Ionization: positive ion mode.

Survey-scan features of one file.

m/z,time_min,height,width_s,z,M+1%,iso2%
739.080,4.40,4.0e1,5,-,-,-
633.181,4.40,3.9e1,6,-,-,-
1284.293,4.40,3.4e1,5,-,-,-
611.195,4.42,8.5e3,3,1,23,7
514.279,4.42,1.9e3,4,1,34,8
381.053,4.42,3.8e2,4,-,-,-
546.278,4.42,3.0e2,3,-,-,-
664.109,4.42,2.1e2,4,1,66,-
383.052,4.42,1.7e2,4,-,-,-
513.274,4.42,1.3e2,3,-,-,-
512.266,4.42,8.7e1,6,-,-,-
542.272,4.42,5.1e1,5,-,-,-
771.277,4.45,2.1e2,5,-,-,-
772.270,4.45,7.9e1,5,-,-,-
595.196,4.47,2.3e3,4,-,-,-
597.203,4.47,1.9e2,4,-,-,-
484.270,4.49,1.3e2,4,-,-,-
184.996,4.49,4.6e1,43,-,-,-
141.001,4.49,3.6e1,8,-,-,-
140.962,4.56,4.7e1,16,-,-,-
145.964,4.57,5.7e1,13,-,-,-
141.966,4.57,3.5e1,6,-,-,-
707.098,4.62,5.0e1,4,-,-,-
573.112,4.62,4.3e1,6,-,-,-
579.203,4.64,2.5e4,4,1,30,5
433.134,4.64,9.6e3,4,1,13,3
1791.507,4.64,4.7e2,4,-,-,-
725.268,4.64,3.7e2,4,-,-,-
676.154,4.64,3.6e2,5,1,36,48
1214.318,4.64,3.5e2,4,-,-,-
1794.513,4.64,2.4e2,4,-,-,-
681.137,4.64,1.9e2,5,1,41,45
1217.318,4.64,1.1e2,4,-,-,-
1210.308,4.64,1.1e2,4,-,-,-
1067.257,4.64,1.0e2,4,-,-,-
674.149,4.64,7.5e1,5,-,-,-
1212.317,4.64,6.7e1,4,-,-,-
694.168,4.64,6.3e1,7,-,-,-
438.267,4.64,6.1e1,5,-,-,-
1283.278,4.64,5.4e1,4,-,-,-
595.200,4.66,2.9e2,4,1,33,-
530.089,4.66,2.7e2,6,-,-,-
287.071,4.66,1.9e2,4,-,-,-
532.079,4.66,1.4e2,7,-,-,-
705.089,4.66,4.3e1,6,-,-,-
609.216,4.71,1.4e4,4,1,23,-
463.146,4.71,2.6e3,4,1,25,-
706.167,4.71,3.1e2,4,-,-,-
560.100,4.71,2.6e2,4,-,-,-
612.229,4.71,1.9e2,3,-,-,-
747.192,4.71,1.5e2,5,-,-,-
724.183,4.71,7.2e1,4,-,-,-
704.155,4.71,6.5e1,3,-,-,-
558.101,4.71,5.3e1,4,-,-,-
438.260,4.73,1.6e3,5,1,29,-
303.066,4.73,1.2e2,6,-,-,-
498.285,4.76,2.1e3,5,1,36,8
558.309,4.76,1.6e2,5,-,-,-
514.278,4.76,4.6e1,7,-,-,-
140.961,4.78,4.6e1,26,-,-,-
528.297,4.80,8.0e2,4,1,36,-
130.073,4.80,4.8e1,4,-,-,-
141.971,4.81,3.6e1,8,-,-,-
355.137,4.83,1.3e2,4,1,29,-
563.102,4.83,4.3e1,8,-,-,-
468.272,4.85,1.5e3,4,1,31,-
137.973,4.90,4.3e1,21,-,-,-
498.287,4.93,6.2e3,6,1,26,-
322.229,4.93,2.8e2,5,-,-,-
208.082,4.93,2.5e2,3,-,-,-
394.065,4.93,2.5e2,4,-,-,-
231.988,4.93,1.7e2,5,-,-,-
177.065,4.93,1.3e2,6,-,-,-
341.104,4.93,9.6e1,4,-,-,-
233.986,4.93,6.3e1,5,-,-,-
225.089,4.93,6.1e1,4,-,-,-
514.280,4.93,3.7e1,5,-,-,-
353.040,4.95,1.4e2,11,-,-,-
438.062,4.95,8.2e1,5,-,-,-
648.167,4.95,3.9e1,5,-,-,-
397.028,5.02,2.1e2,3,-,-,-
1060.474,5.07,6.5e2,9,1,53,23
178.046,5.07,2.7e2,4,-,-,-
114.044,5.07,1.8e2,4,-,-,-
1060.466,5.08,5.3e2,6,1,65,28
736.345,5.08,2.4e2,5,1,49,16
544.299,5.08,1.7e2,4,1,36,-
558.694,5.08,1.6e2,5,2,63,-
898.415,5.08,1.4e2,6,-,-,-
193.061,5.08,7.1e1,3,-,-,-
528.300,5.08,4.7e1,4,-,-,-
449.133,5.12,8.7e1,7,-,-,-
303.068,5.14,1.5e2,3,-,-,-
884.395,5.14,3.6e1,6,-,-,-
479.145,5.15,4.7e2,3,1,26,-
317.083,5.15,3.0e2,4,-,-,-
474.069,5.19,4.0e1,5,-,-,-
184.998,5.24,5.1e1,22,-,-,-
113.971,5.25,4.1e1,37,-,-,-
1146.465,5.27,6.2e1,4,-,-,-
140.962,5.31,5.4e1,17,-,-,-
143.968,5.34,1.3e2,558,-,-,-
138.988,5.34,5.5e1,68,-,-,-
140.960,5.34,4.9e1,10,-,-,-
487.154,5.36,1.0e2,5,1,40,-
184.998,5.42,5.8e1,31,-,-,-
898.408,5.48,2.9e2,4,1,41,-
137.973,5.48,4.4e1,31,-,-,-
111.026,5.56,8.8e1,5,-,-,-
141.967,5.59,3.8e1,47,-,-,-
722.335,5.61,3.5e3,4,1,40,11
193.060,5.61,2.8e2,4,-,-,-
389.624,5.61,2.3e2,5,-,-,-
736.316,5.61,1.2e2,5,-,-,-
390.622,5.61,1.2e2,4,-,-,-
750.284,5.61,1.0e2,4,-,-,-
755.323,5.61,7.5e1,6,-,-,-
391.132,5.61,5.3e1,5,-,-,-
530.278,5.63,9.5e2,4,1,30,-
720.316,5.63,4.2e2,5,1,54,-
692.317,5.63,2.1e2,3,-,-,-
693.330,5.63,8.1e1,7,-,-,-
718.290,5.63,6.3e1,4,-,-,-
738.321,5.63,6.3e1,4,-,-,-
140.963,5.73,5.1e1,15,-,-,-
202.136,5.75,3.8e2,4,-,-,-
111.026,5.75,6.7e1,9,-,-,-
665.324,5.76,3.5e1,5,-,-,-
457.236,5.80,8.1e1,9,-,-,-
370.142,5.80,3.5e1,4,-,-,-
457.231,5.82,8.3e1,6,-,-,-
101.514,5.88,4.8e1,102,-,-,-
141.003,5.92,4.2e1,17,-,-,-
113.971,5.93,4.5e1,68,-,-,-
838.281,5.97,8.5e1,5,-,-,-
863.235,5.97,3.8e1,7,-,-,-
736.346,5.99,2.9e4,4,1,39,6
544.293,5.99,2.2e3,5,1,35,8
734.330,5.99,1.4e3,4,1,54,-
1471.681,5.99,7.6e2,4,1,79,40
530.278,5.99,7.1e2,5,1,35,-
764.304,5.99,6.4e2,4,2,75,-
396.632,5.99,5.4e2,6,2,49,-
768.340,5.99,4.1e2,4,-,-,-
397.632,5.99,3.1e2,9,2,49,-
763.299,5.99,3.0e2,4,-,-,-
368.672,5.99,2.8e2,4,2,42,-
207.076,5.99,2.2e2,5,-,-,-
1131.965,5.99,2.0e2,4,2,113,-
762.797,5.99,1.7e2,4,-,-,-
752.342,5.99,1.6e2,5,-,-,-
395.630,5.99,1.6e2,9,2,48,-
732.316,5.99,1.6e2,5,-,-,-
1469.655,5.99,1.4e2,4,-,-,-
1133.467,5.99,1.3e2,4,-,-,-
395.128,5.99,1.2e2,6,-,-,-
770.322,5.99,1.1e2,4,-,-,-
758.332,5.99,1.1e2,4,-,-,-
748.303,5.99,1.1e2,5,-,-,-
767.320,5.99,9.7e1,5,-,-,-
766.800,5.99,8.6e1,4,-,-,-
194.066,5.99,8.0e1,6,-,-,-
864.239,5.99,6.9e1,5,-,-,-
835.260,5.99,6.0e1,4,-,-,-
792.258,5.99,6.0e1,4,1,59,-
716.288,5.99,5.1e1,6,-,-,-
785.326,5.99,5.0e1,7,-,-,-
789.260,5.99,4.1e1,4,-,-,-
882.257,5.99,3.9e1,4,-,-,-
860.240,5.99,3.5e1,5,-,-,-
706.335,6.00,2.1e3,4,1,41,11
750.319,6.00,2.8e2,7,1,71,-
749.303,6.00,1.5e2,6,-,-,-
735.834,6.00,9.7e1,9,-,-,-
720.318,6.00,6.3e1,7,-,-,-
382.628,6.00,5.9e1,7,-,-,-
500.272,6.00,5.2e1,8,-,-,-
734.813,6.00,4.5e1,3,-,-,-
704.318,6.02,1.4e2,5,1,60,-
514.284,6.02,1.2e2,8,-,-,-
381.627,6.02,7.4e1,4,2,57,-
177.067,6.02,4.4e1,5,-,-,-
677.319,6.02,4.2e1,8,-,-,-
133.984,6.07,3.8e1,87,-,-,-
141.969,6.10,4.8e1,24,-,-,-
154.979,6.10,3.5e1,19,-,-,-
137.973,6.17,4.7e1,151,-,-,-
111.025,6.22,5.1e1,10,-,-,-
141.001,6.24,4.6e1,27,-,-,-
544.296,6.31,5.7e1,4,-,-,-
141.966,6.31,4.1e1,11,-,-,-
750.365,6.33,2.0e2,5,1,47,-
660.320,6.34,4.0e1,9,-,-,-
543.242,6.38,5.7e1,7,-,-,-
720.357,6.39,4.9e1,8,-,-,-
111.024,6.39,3.7e1,15,-,-,-
690.340,6.43,3.5e2,6,1,45,-
514.279,6.43,7.7e1,7,-,-,-
688.324,6.43,5.3e1,6,-,-,-
186.974,6.46,5.3e1,8,-,-,-
